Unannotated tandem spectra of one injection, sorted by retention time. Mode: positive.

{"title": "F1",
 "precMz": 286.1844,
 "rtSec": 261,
 "mz": [146.0637,158.0579,159.0690,160.0756,162.0554,172.0763,173.0836,174.0550,175.0642,176.0676,183.0683,184.0751,185.0824,186.0859,188.0678,198.0915,199.0940,212.1071,226.1221,240.1369,284.1995,286.1812],
 "intensity": [670,2037,10000,1223,2441,3044,710,1002,1676,545,1632,4163,1857,2245,838,4333,690,946,557,698,842,7446]}

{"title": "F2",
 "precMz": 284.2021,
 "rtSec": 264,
 "mz": [130.0714,146.0633,147.0700,158.0587,159.0686,160.0768,172.0754,173.0838,174.0509,175.0602,177.0353,183.0701,184.0752,185.0802,186.0638,198.0898,199.1060,200.0821,202.0850,212.1132,226.1194,284.2022],
 "intensity": [833,1290,714,833,6509,2917,4802,1171,893,2817,734,714,2837,2917,3572,2917,1012,754,2222,1031,1071,10000]}

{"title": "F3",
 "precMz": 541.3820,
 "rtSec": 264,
 "mz": [270.1859,271.1884,272.2024,273.2032,274.2128],
 "intensity": [10000,1248,9395,1598,449]}

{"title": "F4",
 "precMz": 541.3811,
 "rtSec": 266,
 "mz": [270.1875,271.1911,272.2029,273.2043],
 "intensity": [10000,1667,7114,1053]}

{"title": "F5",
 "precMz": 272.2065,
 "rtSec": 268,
 "mz": [159.0696,160.0737,172.0767,173.0822,184.0766,185.0826,186.0923,270.1873,272.2041],
 "intensity": [5562,559,2700,533,1130,586,397,1266,10000]}

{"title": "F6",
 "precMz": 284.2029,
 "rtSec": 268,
 "mz": [132.0824,133.0511,146.0620,147.0658,159.0707,160.0702,162.0581,168.0769,170.0788,172.0802,173.0827,174.0524,175.0633,184.0688,186.0589,188.0728,198.0940,201.0802,202.0789,216.1015,226.1287,284.2021],
 "intensity": [1107,1072,2111,2284,8374,2457,1626,1107,1072,5293,1869,1281,5503,1661,5503,2180,2491,1246,1246,1142,1349,10000]}

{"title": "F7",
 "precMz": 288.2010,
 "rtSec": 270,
 "mz": [158.0594,159.0690,160.0712,162.0551,172.0766,173.0815,175.0649,176.0697,186.0908,187.0963,188.0746,200.1072,270.1869,286.1904,288.1978],
 "intensity": [584,4888,556,962,1345,339,1198,439,1305,271,359,231,304,392,10000]}

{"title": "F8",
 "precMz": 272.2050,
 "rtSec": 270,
 "mz": [159.0686,160.0705,168.0836,172.0765,173.0822,175.0603,184.0769,185.0830,186.0864,198.0948,270.1869,272.2031],
 "intensity": [2661,386,123,1313,187,285,1440,906,457,108,2500,10000]}

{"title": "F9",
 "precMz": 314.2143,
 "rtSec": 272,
 "mz": [93.0679,158.0624,159.0687,160.0736,162.0597,172.0771,173.0857,175.0632,184.0737,185.0792,186.0845,188.0694,196.0764,198.0894,200.0986,210.0948,216.1023,245.1055,260.3028,296.2014,298.2661,314.2116],
 "intensity": [825,1298,6108,2617,1298,4529,944,1533,2052,2335,1580,1958,1533,1934,755,1108,896,2075,802,1486,778,10000]}

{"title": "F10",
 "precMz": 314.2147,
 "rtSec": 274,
 "mz": [130.0611,146.0607,158.0603,159.0674,160.0736,171.0648,172.0785,173.0776,174.0581,175.0589,176.0632,184.0727,188.0712,196.0801,198.0875,199.1031,213.1134,214.1196,216.1055,230.1149,245.1049,314.2108],
 "intensity": [602,792,3389,4404,2296,881,2720,613,691,1282,479,1627,1338,546,870,925,502,446,803,513,736,10000]}

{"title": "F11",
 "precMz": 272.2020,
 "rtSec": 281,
 "mz": [93.0616,145.0540,159.0689,160.0712,168.0767,172.0742,175.0640,181.0861,184.0744,185.0807,186.0574,187.0964,188.0725,189.0632,198.0928,198.8986,199.0965,200.0600,201.0800,222.0257,270.1850,272.2015],
 "intensity": [494,508,2947,621,395,3596,1072,437,1946,3018,367,409,762,451,818,437,592,479,705,381,2878,10000]}

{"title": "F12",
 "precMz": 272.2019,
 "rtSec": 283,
 "mz": [102.9716,147.0615,159.0667,160.0726,171.0643,172.0743,173.0793,174.0711,175.0614,176.0774,184.0744,185.0788,186.0830,188.0884,189.0746,198.0900,202.0840,217.0669,230.1617,258.1774,270.1901,272.1988],
 "intensity": [513,513,5259,812,449,2886,983,1025,1731,470,2415,1774,2457,534,684,1196,1154,491,620,491,2800,10000]}

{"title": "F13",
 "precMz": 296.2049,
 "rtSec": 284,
 "mz": [130.0623,145.0514,159.0676,160.0729,172.0756,173.0811,183.0684,184.0759,185.0835,186.0893,196.0768,197.0818,198.0898,200.1033,205.0950,210.0907,211.0971,212.1084,224.1079,225.1198,226.1216,296.2031],
 "intensity": [351,316,5293,934,6938,1024,2155,3030,661,446,2227,1047,1935,333,286,4917,2268,363,1066,643,571,10000]}

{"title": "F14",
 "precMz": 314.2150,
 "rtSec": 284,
 "mz": [143.0701,146.0572,158.0640,159.0703,160.0726,162.0596,170.0493,172.0759,173.0781,174.0578,175.0628,176.0703,184.0769,185.0893,186.0891,188.0710,196.0785,198.0877,199.0966,226.1181,296.1923,312.2334],
 "intensity": [1767,7232,1533,10000,2967,4298,2133,9464,2566,2467,3967,2066,6331,2333,1767,3000,1934,5331,1599,2200,1767,5066]}

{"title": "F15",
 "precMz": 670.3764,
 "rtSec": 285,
 "mz": [109.1015,135.1102,153.1292,206.9797,211.1278,245.1055,260.1689,305.1300,315.1053,331.1336,333.1196,347.1819,357.1937,373.2105,381.2676,445.3928,503.2462,527.3212,528.3182,537.2206,550.5434,566.1161],
 "intensity": [1443,1538,1827,1490,3174,1587,1682,2644,10000,1923,2356,1538,2404,1731,4375,1827,5288,2404,2837,1827,1346,1443]}

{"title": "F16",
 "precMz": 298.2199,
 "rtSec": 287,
 "mz": [158.0588,158.1905,159.0690,160.0725,168.0816,172.0778,173.0802,175.0639,183.0673,184.0752,185.0838,186.0938,189.0813,198.0889,210.0890,211.0995,217.0755,245.1020,249.7179,255.0950,296.2007,298.2186],
 "intensity": [447,430,6685,809,447,2487,809,559,465,2212,938,361,396,396,792,680,551,387,404,379,1428,10000]}

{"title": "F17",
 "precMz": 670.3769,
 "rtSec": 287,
 "mz": [85.0285,116.9819,129.0529,163.0580,211.1273,212.0916,263.1285,269.1177,287.1115,293.1042,295.1703,304.1850,308.1666,309.1296,315.1078,318.1260,333.1227,357.1783,371.1209,381.2613,503.2390,527.3161],
 "intensity": [1083,1022,929,1177,3188,991,1486,1083,1083,1146,959,991,1115,929,3809,929,1610,2477,1146,10000,2291,3252]}

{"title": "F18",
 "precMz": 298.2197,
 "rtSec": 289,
 "mz": [144.0783,146.0550,156.0854,159.0680,160.0717,170.0842,172.0760,173.0790,174.0795,175.0498,184.0749,185.0818,186.0930,196.0774,198.0969,199.0955,210.0910,212.1377,224.1002,239.0859,296.2019,298.2169],
 "intensity": [228,171,284,2808,810,220,3262,967,171,348,3013,2460,974,277,576,313,562,213,192,228,1080,10000]}

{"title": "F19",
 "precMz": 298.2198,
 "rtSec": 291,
 "mz": [155.0676,158.0600,159.0683,160.0716,168.0766,172.0760,173.0847,175.0621,176.0694,183.0667,184.0759,185.0842,186.0934,187.1836,198.0924,199.0926,200.1079,211.0986,212.1095,270.8974,296.2006,298.2173],
 "intensity": [171,269,2949,709,457,2252,483,423,154,158,3418,1278,581,167,338,158,154,461,239,150,1034,10000]}

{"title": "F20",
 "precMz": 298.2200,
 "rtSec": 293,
 "mz": [146.0603,159.0686,160.0755,167.0770,168.0819,169.0849,172.0761,173.0820,183.0729,184.0752,185.0829,186.0883,198.0929,214.1298,296.2033,298.2166],
 "intensity": [241,3367,524,241,446,161,2998,566,200,3796,1655,879,804,189,191,10000]}

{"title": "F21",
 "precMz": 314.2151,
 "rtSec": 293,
 "mz": [146.0600,154.0644,159.0695,160.0720,162.0605,172.0773,174.0566,175.0616,176.0675,183.0707,184.0763,185.0848,186.0866,188.0715,189.0751,198.0904,202.0864,210.0889,212.1095,240.1367,312.2313,314.2113],
 "intensity": [1036,294,2776,564,547,1969,616,1929,501,299,1100,409,455,1509,535,1630,490,466,305,276,2556,10000]}

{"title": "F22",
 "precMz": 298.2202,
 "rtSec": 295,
 "mz": [144.0401,159.0683,160.0703,168.0826,172.0760,173.0828,184.0765,185.0836,186.0886,187.0981,198.0976,298.2178],
 "intensity": [169,4148,497,344,2966,415,3628,1888,1194,202,497,10000]}

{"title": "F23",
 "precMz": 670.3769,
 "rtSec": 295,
 "mz": [85.0290,129.0502,153.1312,171.1370,177.0097,203.0238,211.1337,263.0463,305.1327,313.1249,315.1035,317.1293,333.1190,381.2590,391.1705,409.1661,503.2453,519.2172,527.3178,537.2196,561.2850,562.2894],
 "intensity": [8276,1482,3557,3101,2399,1482,1995,4341,3127,1644,8193,4204,1752,10000,2695,3721,3694,1832,4312,3557,1887,1591]}

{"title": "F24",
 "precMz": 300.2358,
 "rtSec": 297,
 "mz": [159.0687,160.0728,168.0798,172.0763,173.0831,184.0766,185.0833,186.0914,198.0884,298.2187,300.2340],
 "intensity": [2499,620,473,2578,484,2133,1412,701,427,5518,10000]}

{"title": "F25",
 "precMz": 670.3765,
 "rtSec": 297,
 "mz": [111.0408,137.1256,153.1263,167.0045,199.1598,211.1294,245.0329,263.0455,287.1436,315.1061,316.1178,333.1137,355.1490,357.1940,374.1720,381.2649,391.1476,503.2536,519.2072,527.3285,537.2252,555.2200],
 "intensity": [1897,1724,1681,1594,1509,1594,3062,2888,1552,5820,1552,4053,1638,2112,1509,10000,1724,3879,2629,3362,2629,2069]}

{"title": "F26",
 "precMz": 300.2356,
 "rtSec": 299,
 "mz": [159.0680,160.0739,168.0803,172.0769,173.0817,184.0762,185.0836,186.0917,198.0938,214.1165,298.2176,300.2322],
 "intensity": [3359,653,354,2347,445,3032,1965,646,271,249,5820,10000]}

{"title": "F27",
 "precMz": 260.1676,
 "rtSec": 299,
 "mz": [129.0380,140.0592,146.0587,147.0691,158.0638,159.0729,161.0371,163.0575,174.0621,175.0625,176.0704,177.0433,186.0579,187.0877,188.0704,189.0752,234.0270,234.9347,258.1574,260.1658],
 "intensity": [584,361,378,3145,395,430,567,464,602,5273,911,533,928,584,1460,1117,344,378,395,10000]}

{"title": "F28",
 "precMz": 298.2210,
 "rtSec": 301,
 "mz": [159.0689,160.0726,168.0802,172.0777,173.0820,184.0761,185.0841,186.0903,198.0913,298.2180],
 "intensity": [4592,289,435,2795,434,4736,2051,1055,413,10000]}

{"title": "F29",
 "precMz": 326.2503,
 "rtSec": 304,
 "mz": [78.0318,128.0698,145.0516,159.0675,160.0774,172.0773,173.0863,183.0622,184.0759,185.0830,186.0909,187.0896,198.0908,199.0989,200.0983,212.1005,225.1170,268.1770,324.1106,324.2329,326.2462],
 "intensity": [299,255,270,1501,1013,5845,1210,430,3047,947,845,270,2805,867,940,306,386,277,277,5415,10000]}

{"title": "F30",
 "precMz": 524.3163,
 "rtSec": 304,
 "mz": [71.0452,83.0825,107.0870,124.9869,134.9918,159.0457,169.0534,185.0188,185.0795,208.9561,211.1308,221.0362,229.1340,245.0327,245.1070,270.1011,317.1372,357.1879,381.2598,391.1657,410.1877,415.2248],
 "intensity": [1704,1989,2273,1591,2102,1591,2783,1875,1761,2615,9092,1875,1761,3408,6875,1875,2500,8638,10000,1818,2443,3523]}

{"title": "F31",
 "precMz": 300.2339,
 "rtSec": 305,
 "mz": [159.0697,160.0652,168.0766,169.0945,172.0772,173.0851,175.0642,176.0693,184.0759,185.0791,186.0584,198.0848,212.1094,214.1100,217.1331,221.1052,227.1012,229.1190,242.1504,255.0738,298.2185,300.2314],
 "intensity": [2467,512,381,381,1365,341,656,328,3333,1680,617,866,394,394,446,433,459,328,367,551,5342,10000]}

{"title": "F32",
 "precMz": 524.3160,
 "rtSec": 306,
 "mz": [85.0223,135.1174,146.9922,148.0838,153.1236,158.9972,171.1431,177.0037,204.0974,211.1298,227.0878,245.0381,263.0424,299.1288,303.1142,329.1473,331.1671,357.1874,381.2617,415.2499,416.2377,481.4731],
 "intensity": [1250,1621,1385,1250,1892,1520,1216,1757,1216,3445,1453,2263,2095,1520,1554,1453,1284,9292,10000,1487,1993,1284]}

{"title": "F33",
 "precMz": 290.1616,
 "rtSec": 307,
 "mz": [146.0612,149.0160,175.0621,245.1073,288.1977],
 "intensity": [731,527,3044,1008,10000]}

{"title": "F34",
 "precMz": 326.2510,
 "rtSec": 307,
 "mz": [137.0058,146.0278,159.0674,160.0701,172.0763,173.0808,174.0872,177.0431,182.0995,183.0671,184.0750,185.0811,186.0932,190.0386,198.0905,199.0945,203.0186,212.1078,247.0849,276.0197,324.2309,326.2484],
 "intensity": [315,554,2239,869,3823,762,523,254,292,308,1954,1115,323,369,1938,538,246,246,254,292,3716,10000]}

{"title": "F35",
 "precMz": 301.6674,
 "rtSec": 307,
 "mz": [106.0734,116.9883,132.0821,158.9695,159.0679,160.0759,172.0750,175.0440,185.0828,188.0652,190.0810,200.1138,201.0888,209.0846,227.0876,241.0802,245.1051,246.1140,259.1208,299.2262],
 "intensity": [1852,1790,1790,864,3518,2161,10000,1914,3272,2161,1419,1543,1914,2346,1667,1358,1358,1667,1790,5556]}

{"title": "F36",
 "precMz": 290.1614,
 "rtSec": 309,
 "mz": [138.0450,159.0696,175.0611,188.0696,245.1090,288.1956],
 "intensity": [441,554,3389,870,1593,10000]}

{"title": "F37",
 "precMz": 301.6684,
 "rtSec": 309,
 "mz": [101.0599,130.0610,146.0588,157.0103,159.0669,167.0206,171.0647,175.0604,188.0742,189.9671,190.0725,200.0734,203.0280,209.0941,212.2303,215.0905,242.1506,243.1633,245.1054,250.0699,263.1071,299.2242],
 "intensity": [2845,2685,2115,1708,10000,1789,3496,4636,2928,2521,2033,1951,2195,1789,3009,1951,1870,2195,2195,2602,4066,4716]}

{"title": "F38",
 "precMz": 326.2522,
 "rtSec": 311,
 "mz": [145.0532,158.0569,159.0687,160.0742,172.0766,173.0832,183.0702,184.0753,185.0844,186.0934,198.0931,199.0932,324.2322,326.2486],
 "intensity": [194,192,2318,233,4609,543,343,1418,511,407,1268,324,3306,10000]}

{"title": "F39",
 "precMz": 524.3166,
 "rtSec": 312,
 "mz": [83.0823,85.0282,96.0925,98.9817,153.1314,171.1396,187.0614,203.0213,211.1346,212.1279,227.0928,245.0916,263.1171,277.1221,287.1134,290.1533,327.1176,329.1397,335.1378,357.1842,381.2612,409.1755],
 "intensity": [1442,1791,1398,1528,3013,1703,2445,3538,4324,1877,1354,2445,1223,1310,2314,1354,1398,1572,1747,6592,10000,2445]}

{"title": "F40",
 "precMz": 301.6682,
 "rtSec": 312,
 "mz": [146.0586,146.9922,158.9730,159.0694,163.1225,172.0816,173.0813,174.0452,175.0642,185.0877,188.0740,189.0455,203.0368,212.2207,219.0278,245.1450,247.1451,299.2238,299.9786],
 "intensity": [10000,5228,8866,7953,5000,5228,8866,5453,7272,4319,7500,7728,4319,7047,7500,6819,4547,6591,2955]}

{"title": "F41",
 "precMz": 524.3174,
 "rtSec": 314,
 "mz": [135.1172,153.1303,169.0437,187.0611,195.0159,203.1001,204.9902,211.1298,214.0909,217.1232,245.0249,245.1015,263.1167,278.0775,317.1246,337.1825,351.9117,357.1847,381.2589,409.1766,415.2070,433.2413],
 "intensity": [2593,1934,1646,1852,1605,1605,1482,10000,1357,1729,1522,2551,2798,1605,2058,1482,1357,7285,9546,2181,1564,1564]}

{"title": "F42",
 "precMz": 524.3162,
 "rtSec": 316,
 "mz": [116.9885,140.9887,153.1289,171.1372,177.0123,211.1303,245.0322,245.1023,263.0410,281.1307,287.1171,305.1256,317.1241,329.1262,331.1445,332.1564,339.1526,357.1866,381.2608,415.2376,433.2387,434.2444],
 "intensity": [1382,1382,2764,1272,921,5547,2214,2588,2610,1162,1096,1294,1031,1470,1710,1316,1075,5898,10000,1162,1600,943]}

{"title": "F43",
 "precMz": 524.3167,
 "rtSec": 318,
 "mz": [153.1241,171.1399,185.0149,203.0237,209.0852,211.1312,221.1086,227.0952,245.0301,245.1088,263.0441,263.1150,287.1139,305.1290,317.1289,331.1381,357.1872,381.2606,391.1636,409.1766,415.2386,433.2468],
 "intensity": [2939,1946,2568,3291,2463,8428,1573,2153,2236,1760,2690,3706,1719,3022,1470,2195,8779,10000,2174,3022,1987,1781]}

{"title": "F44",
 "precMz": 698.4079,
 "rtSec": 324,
 "mz": [125.0606,129.0568,166.9960,185.0144,199.1707,245.0325,245.1015,263.1064,273.1361,275.1208,291.1426,305.1233,315.1100,317.1256,347.1378,409.2893,503.2384,519.2141,537.2164,555.3498,571.3140,589.3193],
 "intensity": [1416,1416,1561,3035,2168,1849,1532,1849,1445,2341,1416,1561,4307,2341,1503,10000,4856,1561,3352,4075,1821,2688]}

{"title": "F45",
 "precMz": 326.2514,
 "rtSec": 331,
 "mz": [159.0632,161.1346,168.0770,172.0497,175.0520,176.9080,184.0767,185.0102,185.0819,186.0923,198.0977,205.0952,207.0992,213.1230,235.0916,237.2269,245.0947,254.7284,256.1621,264.1114,271.1333,326.2503],
 "intensity": [2759,1255,1398,1971,1147,1398,5698,1362,6704,3191,1827,1542,1147,1398,1183,1183,1936,1219,1075,1147,2114,10000]}

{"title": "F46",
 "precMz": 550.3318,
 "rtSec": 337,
 "mz": [86.0301,102.0552,111.0403,163.1486,182.9861,185.0076,187.0588,211.1331,263.0408,281.1207,287.8879,298.3477,305.1244,324.1321,357.1929,391.1639,407.2758,409.1739,423.2416,425.2547,437.1966,441.2464],
 "intensity": [3398,1867,1962,4068,1723,2345,2967,7511,2297,2393,2010,2441,2393,1723,4403,2537,10000,3590,1771,3255,1914,3446]}

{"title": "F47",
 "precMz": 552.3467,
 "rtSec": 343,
 "mz": [123.1124,129.0523,161.0046,169.0471,199.1682,203.1003,211.1310,221.1051,263.0343,271.1174,283.2591,286.1822,287.1258,298.3423,301.1010,315.1465,317.1349,327.1462,357.1903,377.1605,409.2923,550.6337],
 "intensity": [875,875,849,2812,849,1035,2388,1061,875,1300,2759,981,928,1990,875,928,875,928,1486,902,4324,10000]}

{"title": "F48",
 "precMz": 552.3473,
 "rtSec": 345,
 "mz": [107.0867,143.0087,185.0206,191.0223,199.1680,211.1343,224.9506,245.0312,263.1207,273.1361,296.3308,297.1360,298.3496,304.0724,305.1292,329.1389,340.3209,357.1861,372.2497,391.3207,409.2900,550.6252],
 "intensity": [900,900,1067,967,967,2734,1234,1000,1600,1700,1000,1700,1400,1000,900,1000,2834,7534,1100,933,6201,10000]}

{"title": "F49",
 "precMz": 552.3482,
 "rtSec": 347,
 "mz": [79.0541,85.0283,153.1274,159.0295,163.0332,169.0450,199.1595,203.1007,211.1273,255.1558,266.1660,267.1523,272.2000,287.1324,298.3361,323.1242,340.3351,357.1863,383.1638,409.2908,425.2536,550.6289],
 "intensity": [886,1443,1469,886,962,1038,861,785,1316,911,810,810,988,759,861,911,2126,3494,1165,4202,861,10000]}

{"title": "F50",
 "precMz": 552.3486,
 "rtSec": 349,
 "mz": [85.0285,98.9758,181.1630,185.0169,203.0260,211.1304,213.1139,231.1213,245.0397,255.1288,263.0458,273.1316,298.3514,305.1275,357.1886,358.1830,385.2227,409.1659,409.2944,443.2659,461.2849,550.6284],
 "intensity": [2006,1628,2761,1483,2064,4448,1483,1511,2325,2296,1890,2209,1890,2094,5493,1483,2703,2180,8110,2966,2094,10000]}

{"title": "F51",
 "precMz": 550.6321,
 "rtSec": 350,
 "mz": [85.0285,135.1179,158.9977,171.1367,173.0131,181.1620,199.1683,211.1309,221.1039,245.0357,245.1084,263.0373,273.1402,299.3549,315.1585,331.1446,351.1635,357.1878,391.1705,409.1700,461.2828,550.6302],
 "intensity": [1960,2297,1793,1904,1428,2045,1765,1232,1177,1681,1428,2297,1177,1653,1261,1372,1512,1232,1597,4033,1737,10000]}

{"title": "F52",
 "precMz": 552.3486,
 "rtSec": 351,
 "mz": [147.0621,153.1293,164.1093,185.0795,191.0229,199.1632,211.1305,228.0979,239.1642,281.0563,297.1333,298.3474,305.1251,331.1482,357.1877,385.2338,409.1828,409.2930,427.2204,464.2599,497.2232,550.6313],
 "intensity": [702,872,787,915,1617,809,3000,723,1744,894,894,1042,1320,1064,2191,1170,1532,3000,915,723,809,10000]}

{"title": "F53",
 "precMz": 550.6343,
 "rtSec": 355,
 "mz": [84.9578,123.1197,181.0518,192.9746,297.0450,297.3417,298.3479,299.3455,306.9696,318.1592,333.1924,347.1578,351.9963,352.2116,356.1461,357.2175,398.9438,409.3356,421.2203,537.3276,548.4810,550.6287],
 "intensity": [398,486,309,781,398,442,1193,294,677,339,339,324,427,309,339,574,545,353,471,309,353,10000]}

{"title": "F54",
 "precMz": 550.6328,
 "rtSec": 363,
 "mz": [149.1334,186.1306,189.0026,193.0992,207.1729,224.0636,229.1585,269.1283,270.2169,273.1376,296.3325,298.3549,299.3518,312.3546,313.2677,413.1890,443.8215,447.4141,453.2167,458.4288,527.4026,550.6308],
 "intensity": [180,295,254,205,295,205,196,360,188,196,303,1505,458,188,180,229,213,246,335,196,205,10000]}

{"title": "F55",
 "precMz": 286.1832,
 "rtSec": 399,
 "mz": [118.0730,145.0587,146.0661,148.0758,175.0654,184.0742,185.0874,186.0558,187.0524,188.0659,192.0720,200.0775,214.0909,216.1077,240.1801,284.1649,286.1805],
 "intensity": [589,432,904,432,1592,786,491,1925,1022,393,530,1140,452,530,373,452,10000]}

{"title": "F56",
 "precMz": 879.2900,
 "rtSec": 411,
 "mz": [116.0531,172.1148,286.0346,471.1040,472.1042,473.1015,474.1036],
 "intensity": [706,2903,732,10000,2834,4600,976]}

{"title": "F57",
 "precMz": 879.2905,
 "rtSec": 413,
 "mz": [116.0528,172.1148,286.0340,471.1024,472.1024,473.1002,474.1016],
 "intensity": [804,2612,933,10000,2534,5386,645]}

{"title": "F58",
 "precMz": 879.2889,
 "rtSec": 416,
 "mz": [116.0560,172.1169,286.0364,471.1036,472.0981,473.1075,566.6317,604.1792],
 "intensity": [753,3254,856,10000,1193,4319,402,415]}

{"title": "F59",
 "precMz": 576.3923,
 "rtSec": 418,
 "mz": [117.0233,149.1334,169.1946,179.1193,193.1612,243.0448,259.1630,305.0751,320.7006,368.3512,403.2342,404.2460,417.1970,445.1863,445.7571,465.4014,519.2225,525.3113,533.4947,557.4724,572.6271,576.3878],
 "intensity": [876,740,795,740,740,767,876,657,850,767,850,876,767,1233,850,822,822,959,1151,685,712,10000]}

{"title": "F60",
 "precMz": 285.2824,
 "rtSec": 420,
 "mz": [97.0637,128.0483,146.0354,147.0700,159.0677,161.0457,163.0579,174.0627,175.0693,184.0701,186.0575,187.0570,188.0710,195.1772,198.0910,200.0739,201.0805,202.0869,215.0910,230.1242,240.2308,241.2395],
 "intensity": [1648,1761,1534,1364,1364,2159,1648,1080,10000,1989,9771,2954,2329,1364,2329,1193,1534,3921,1307,1136,1932,1989]}

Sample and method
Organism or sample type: Pseudomonas aeruginosa
Mass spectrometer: microTOF LC
Genotype: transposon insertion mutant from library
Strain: PA14
Extract: ethyl acetate/methanol
Project: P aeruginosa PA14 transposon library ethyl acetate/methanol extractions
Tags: proteomics
